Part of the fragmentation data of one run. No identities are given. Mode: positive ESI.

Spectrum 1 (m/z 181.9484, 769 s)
95.977 11
97.968 100
105.036 18
108.015 11
113.963 27
114.974 11
117.980 12
118.918 11
126.034 13
126.978 11
135.092 12
139.958 16
141.921 11
141.958 14

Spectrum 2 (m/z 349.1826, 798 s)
103.067 13
110.072 23
140.083 16
163.025 13
187.008 13
199.109 14
202.868 14
229.020 17
267.075 23
285.091 25
310.899 16
317.759 13
329.078 13
349.181 100

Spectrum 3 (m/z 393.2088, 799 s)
167.016 5
185.792 6
233.082 7
285.096 8
301.855 6
307.133 7
309.150 9
321.236 6
325.149 13
327.884 5
329.181 10
347.183 9
348.384 6
393.209 100

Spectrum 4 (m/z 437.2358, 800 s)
129.110 16
135.056 15
138.988 18
172.096 32
175.125 15
198.036 16
217.952 15
226.898 16
304.853 15
305.283 16
386.896 15
397.212 15
420.832 15
437.235 100

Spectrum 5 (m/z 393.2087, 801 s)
135.065 5
139.979 5
169.032 5
241.137 7
265.068 6
267.082 5
285.090 10
307.136 7
321.840 6
325.138 6
327.160 6
329.177 11
347.194 6
393.208 100

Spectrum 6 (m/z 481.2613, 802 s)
130.067 10
154.943 9
155.084 9
182.984 9
194.979 9
248.892 10
257.105 10
275.775 10
306.987 9
327.366 10
373.052 11
382.973 10
404.975 10
481.262 100

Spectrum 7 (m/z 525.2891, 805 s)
144.981 1
152.939 1
330.879 1
335.017 1
344.809 1
347.168 1
362.966 1
423.025 1
439.733 1
441.005 1
451.114 1
466.935 1
523.268 1
525.288 100

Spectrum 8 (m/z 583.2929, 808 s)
151.033 8
162.110 9
187.007 8
197.888 9
396.483 9
421.166 9
448.087 8
451.948 10
473.076 10
482.910 9
517.154 10
525.289 16
567.305 11
583.292 100

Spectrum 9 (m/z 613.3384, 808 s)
152.065 7
154.943 7
211.144 17
271.084 7
300.151 7
313.989 9
373.063 7
413.973 7
459.418 7
462.213 8
482.107 7
511.442 8
559.668 8
613.338 100

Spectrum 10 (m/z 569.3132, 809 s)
113.061 6
172.098 11
182.026 6
199.101 6
250.943 6
320.857 7
386.709 6
390.361 6
416.391 6
439.883 6
474.262 6
485.295 6
509.216 7
569.316 100

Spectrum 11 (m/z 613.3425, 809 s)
153.093 11
172.097 12
223.153 10
246.875 9
306.859 9
396.488 9
426.056 9
433.817 9
442.083 9
442.384 10
442.814 10
486.026 9
489.059 12
613.340 100

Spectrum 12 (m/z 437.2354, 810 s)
123.051 13
147.954 11
172.095 15
190.871 10
212.087 14
230.889 18
235.055 11
237.981 11
240.095 12
256.918 11
319.747 12
358.841 10
397.220 11
437.235 100

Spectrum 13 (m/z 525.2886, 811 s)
102.938 10
138.960 10
144.054 12
159.083 10
225.097 10
337.339 11
367.956 10
369.212 11
377.948 11
387.037 11
390.773 14
449.988 10
451.491 12
525.290 100

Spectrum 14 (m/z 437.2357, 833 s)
67.057 9
136.014 7
162.042 9
172.097 10
201.131 7
207.182 8
208.970 7
213.915 8
273.157 8
311.028 8
333.117 8
341.224 10
361.117 9
437.235 100

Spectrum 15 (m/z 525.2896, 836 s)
120.995 9
155.119 8
240.132 8
240.231 8
249.123 11
254.095 8
288.148 8
295.125 9
295.677 8
296.984 9
345.201 10
476.238 8
490.991 8
525.288 100

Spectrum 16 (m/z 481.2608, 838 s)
74.076 10
113.038 9
113.964 10
132.077 9
158.079 10
200.019 11
200.114 9
205.011 11
211.142 9
222.883 10
333.980 10
342.182 13
479.248 13
481.261 100

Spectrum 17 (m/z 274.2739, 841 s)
88.056 13
102.092 11
104.048 12
106.083 12
108.977 12
139.101 11
178.984 10
180.057 15
182.061 11
182.912 11
238.110 11
256.262 12
257.260 14
274.274 100

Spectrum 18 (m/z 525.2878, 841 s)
128.001 8
172.103 9
186.106 8
194.073 9
207.109 9
211.073 8
211.145 10
288.114 8
301.078 8
374.905 9
418.064 9
436.213 9
522.862 9
525.286 100

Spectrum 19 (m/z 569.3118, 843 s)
139.075 11
167.081 13
168.082 11
213.108 11
226.947 11
311.080 11
328.169 13
416.931 11
441.151 12
447.112 11
471.210 13
509.324 12
512.950 11
569.316 100

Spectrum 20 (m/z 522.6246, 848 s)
120.076 60
136.927 62
186.113 100
254.101 65
256.936 64
260.087 62
277.110 64
277.163 66
289.167 62
323.222 70
351.138 67
384.908 63
402.682 74
443.483 65

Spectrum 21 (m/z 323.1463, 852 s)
113.097 10
153.002 10
171.899 9
177.061 12
220.829 12
251.122 24
252.134 15
255.041 9
260.120 9
275.254 13
285.267 10
303.122 10
315.157 10
323.146 100

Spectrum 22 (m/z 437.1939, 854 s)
107.967 21
110.977 22
171.079 21
172.098 31
240.085 34
241.082 20
250.984 25
345.205 21
351.229 23
355.189 23
379.151 21
418.264 21
429.094 21
437.191 100

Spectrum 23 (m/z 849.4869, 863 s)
109.104 7
133.085 6
137.132 12
231.872 6
236.190 8
243.231 6
299.258 100
300.264 19
435.256 7
457.015 6
459.065 6
481.335 7
518.150 6
790.597 6

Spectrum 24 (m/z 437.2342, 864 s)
158.081 9
172.094 8
186.109 9
210.149 10
217.119 8
228.113 9
233.048 8
249.151 8
313.177 9
317.208 11
346.239 9
389.283 8
421.387 8
437.236 100

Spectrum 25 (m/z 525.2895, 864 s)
61.944 7
118.077 8
135.116 7
183.033 6
185.166 6
187.119 6
212.087 7
219.104 7
254.105 14
271.095 7
295.240 7
442.948 6
523.459 8
525.286 100

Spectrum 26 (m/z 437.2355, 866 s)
59.903 8
111.083 11
146.984 10
172.094 9
184.893 18
221.115 9
231.095 8
238.082 8
253.140 9
265.825 8
277.819 8
343.191 9
380.197 8
437.234 100

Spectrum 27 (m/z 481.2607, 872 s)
101.057 10
107.089 10
144.061 7
168.113 10
186.120 8
201.218 8
272.110 9
307.009 8
370.228 7
376.200 7
420.038 8
443.053 8
478.235 8
481.261 100

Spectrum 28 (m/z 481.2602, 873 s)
126.077 6
145.012 6
172.097 7
182.998 6
184.888 12
236.148 6
238.929 6
263.197 6
290.152 6
300.055 6
305.176 6
353.789 6
479.242 8
481.263 100

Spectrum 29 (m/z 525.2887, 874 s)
101.071 12
107.971 15
184.891 11
249.180 12
307.322 12
308.090 12
314.176 14
325.215 13
357.141 12
357.218 12
359.148 12
368.795 11
408.102 12
525.290 100

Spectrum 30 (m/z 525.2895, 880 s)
136.066 7
139.160 7
184.889 10
203.180 8
211.139 7
254.101 8
284.814 7
318.901 8
479.841 7
522.342 7
522.600 8
523.262 10
523.512 7
525.287 100

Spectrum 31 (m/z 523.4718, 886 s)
95.001 45
109.098 36
162.093 46
172.094 100
211.144 42
245.142 35
255.103 58
286.965 37
327.228 35
351.202 36
386.236 42
520.882 39
521.305 46
523.468 77

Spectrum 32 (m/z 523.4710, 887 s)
162.902 45
167.106 54
168.113 41
172.101 44
184.887 38
224.105 42
238.196 52
311.989 46
344.798 41
431.271 42
442.815 40
459.296 38
460.984 45
523.470 100

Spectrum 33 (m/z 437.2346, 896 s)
128.953 8
149.023 8
157.048 7
165.157 8
184.890 18
197.145 9
202.108 13
203.146 8
217.190 8
260.161 8
375.310 8
391.358 10
398.121 10
437.234 100

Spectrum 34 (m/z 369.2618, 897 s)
108.085 8
123.037 10
141.078 11
149.138 7
180.920 8
184.889 15
201.114 8
221.195 9
237.114 8
272.163 9
312.330 7
323.189 8
325.212 8
369.258 100

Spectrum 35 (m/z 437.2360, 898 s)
149.095 6
174.994 7
184.890 10
185.890 8
212.087 6
216.104 7
229.087 7
236.084 6
254.885 6
267.240 6
329.174 7
373.333 7
435.238 7
437.238 100

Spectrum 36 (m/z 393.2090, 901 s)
94.060 13
123.117 13
135.112 12
149.022 26
159.105 12
172.101 19
184.889 18
196.111 13
281.229 16
301.244 13
303.228 17
325.237 15
334.312 15
393.210 100

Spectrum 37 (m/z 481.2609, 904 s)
93.083 10
121.107 10
137.095 9
172.095 10
250.075 9
316.223 9
343.222 9
347.290 9
351.266 10
393.328 9
397.106 9
418.377 9
464.199 9
481.264 100

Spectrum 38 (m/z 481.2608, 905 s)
109.102 10
128.073 11
148.974 9
172.095 14
199.182 10
201.004 12
203.067 10
223.065 9
242.841 11
296.899 9
375.942 9
435.998 10
479.356 13
481.262 100

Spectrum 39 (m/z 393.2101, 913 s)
149.024 17
150.027 9
158.988 10
161.128 11
165.021 10
177.003 15
184.887 14
185.891 12
235.010 9
286.080 9
346.329 11
350.160 10
391.255 12
393.208 100

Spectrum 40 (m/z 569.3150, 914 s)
163.092 10
172.108 9
182.891 9
184.890 34
213.093 9
232.060 9
244.853 10
282.093 9
299.147 11
311.289 10
313.047 9
346.786 9
567.300 13
569.314 100

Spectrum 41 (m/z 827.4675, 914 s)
172.100 10
273.154 9
286.990 100
304.998 19
401.193 21
445.094 8
460.844 9
524.476 9
540.712 9
563.013 11
568.612 9
585.242 13
774.185 10
827.468 58

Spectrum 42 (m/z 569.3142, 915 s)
158.964 28
184.890 27
186.886 12
195.182 13
226.947 15
233.127 14
235.772 13
240.080 14
242.855 11
319.143 12
520.506 15
563.816 13
566.642 20
569.319 100

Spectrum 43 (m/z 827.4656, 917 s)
240.086 8
265.009 9
277.972 9
284.824 9
286.991 100
287.043 8
299.265 10
305.005 9
324.285 9
350.875 10
523.468 15
665.416 10
759.685 11
827.467 38

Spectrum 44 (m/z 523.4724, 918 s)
89.999 24
95.091 26
109.101 26
121.100 29
122.929 25
165.164 27
184.887 100
227.103 24
261.941 35
320.857 28
418.101 32
425.868 27
450.123 28
523.470 58

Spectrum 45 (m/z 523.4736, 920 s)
109.048 38
137.132 93
140.071 49
184.889 83
185.892 42
207.123 52
226.226 45
252.875 50
280.903 48
330.814 38
361.866 48
387.812 41
431.415 39
523.474 100

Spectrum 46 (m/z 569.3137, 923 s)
82.110 9
123.119 8
143.956 7
146.101 10
153.933 7
184.887 13
187.223 7
226.947 8
235.897 10
236.940 8
302.823 8
311.252 12
565.228 8
569.314 100

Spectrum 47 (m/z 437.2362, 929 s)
142.062 11
158.079 16
169.046 10
172.027 9
185.887 15
186.115 10
194.983 10
207.098 10
213.105 10
267.117 11
305.962 10
327.169 9
334.969 11
437.237 100

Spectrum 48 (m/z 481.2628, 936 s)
158.087 6
172.096 11
175.036 7
212.957 7
261.093 7
303.298 7
344.899 7
347.225 6
401.233 8
434.232 8
435.227 7
443.665 7
447.467 7
481.264 100

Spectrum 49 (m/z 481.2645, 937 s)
101.061 6
172.092 10
173.111 7
184.890 6
236.980 6
307.850 6
328.908 6
343.188 6
349.098 6
353.016 6
424.897 6
478.263 7
479.733 6
481.265 100

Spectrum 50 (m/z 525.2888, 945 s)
158.064 10
158.086 16
184.912 10
206.898 9
225.876 9
267.130 9
268.154 11
277.121 9
286.010 9
302.993 9
343.044 10
442.949 11
523.474 20
525.289 100

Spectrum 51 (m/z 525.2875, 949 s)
127.119 9
184.891 8
189.016 8
190.907 8
231.007 9
282.878 8
296.283 8
341.073 9
351.154 8
391.886 8
443.970 8
501.873 8
523.485 10
525.288 100

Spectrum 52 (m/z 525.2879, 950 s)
130.998 11
147.112 12
270.074 10
271.222 11
309.812 10
315.781 10
337.076 10
345.193 10
361.929 10
382.790 10
413.108 10
429.686 10
430.717 11
525.289 100

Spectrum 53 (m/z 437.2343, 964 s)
173.901 15
202.897 15
219.876 14
230.885 20
232.920 15
248.791 14
248.910 21
269.011 14
284.935 14
290.928 15
336.808 19
394.152 15
394.334 14
437.234 100

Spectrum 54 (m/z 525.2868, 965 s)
172.096 12
211.095 13
230.886 10
241.270 10
248.898 16
249.126 12
277.110 10
313.126 13
363.076 10
370.878 10
403.153 11
436.362 11
491.761 12
525.286 100

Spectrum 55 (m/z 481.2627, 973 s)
163.010 13
174.903 19
214.916 18
232.928 18
245.055 12
250.938 34
281.916 13
302.985 13
331.873 12
347.001 12
366.447 12
379.298 16
435.914 12
481.262 100

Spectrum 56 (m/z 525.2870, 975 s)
120.078 18
158.934 18
214.917 17
232.926 31
236.924 17
250.935 13
308.236 12
344.877 12
371.407 13
405.163 12
421.293 12
452.495 13
487.495 13
525.288 100

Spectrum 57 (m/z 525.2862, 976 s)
140.922 16
161.915 15
172.093 19
214.915 29
258.158 14
340.797 17
390.751 14
396.456 14
418.511 15
431.299 15
455.214 15
458.456 15
459.132 17
525.288 100

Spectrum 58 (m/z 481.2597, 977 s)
109.102 11
174.899 19
177.093 11
186.923 11
214.915 25
223.905 12
232.927 16
236.921 21
250.935 17
392.980 12
423.217 11
443.115 14
444.753 11
481.260 100

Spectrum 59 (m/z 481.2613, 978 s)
82.002 11
115.089 11
122.071 11
200.170 11
214.920 10
232.981 10
248.898 12
266.906 15
293.109 10
384.351 12
422.816 12
461.333 10
470.283 13
481.261 100

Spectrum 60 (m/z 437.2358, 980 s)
151.043 11
154.906 11
170.928 12
186.920 11
232.933 12
275.128 10
288.168 11
323.865 13
355.191 16
361.271 17
365.827 12
372.384 10
411.368 11
437.236 100

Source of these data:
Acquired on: maXis
Study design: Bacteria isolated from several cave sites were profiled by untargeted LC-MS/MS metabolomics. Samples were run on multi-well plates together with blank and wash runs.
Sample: run type: blank
Dataset: Cave Bacteria Metabolic Profiling
